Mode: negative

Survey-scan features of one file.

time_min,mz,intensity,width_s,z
2.27,376.047,9.7e1,7,-
2.27,292.084,9.3e1,5,-
2.27,1545.079,9.2e1,3,-
2.27,194.010,9.2e1,4,-
2.27,373.425,8.0e1,3,-
2.27,1491.176,7.9e1,3,-
2.27,1215.116,6.9e1,3,1
2.27,1169.048,6.1e1,3,-
2.27,791.124,5.4e1,3,1
2.28,372.322,1.3e3,5,-
2.28,1171.042,6.5e2,5,-
2.28,259.008,6.1e2,4,-
2.28,904.990,2.3e2,3,-
2.28,195.030,1.6e2,5,-
2.28,227.021,1.2e2,4,-
2.28,320.959,1.1e2,3,-
2.28,1135.154,1.0e2,4,1
2.28,1546.104,8.3e1,4,-
2.28,1251.014,6.7e1,3,1
2.29,371.989,4.0e3,3,-
2.29,1172.047,9.3e2,5,-
2.29,1174.050,5.1e2,5,1
2.29,290.981,2.3e2,4,-
2.29,877.952,1.0e2,3,-
2.29,878.952,1.0e2,3,-
2.29,260.016,6.9e1,3,-
2.29,1170.066,6.1e1,6,-
2.30,797.992,9.3e2,6,1
2.30,767.062,3.0e2,6,1
2.30,895.952,9.9e1,4,1
2.30,896.977,8.4e1,4,-
2.30,1143.082,6.7e1,3,1
2.30,1140.117,5.7e1,5,1
2.31,769.050,3.7e2,4,1
2.31,909.157,1.9e2,4,-
2.31,1282.189,1.9e2,3,-
2.31,718.037,1.8e2,5,-
2.31,1283.211,9.4e1,3,-
2.31,771.037,7.8e1,6,1
2.32,909.149,2.3e2,4,-
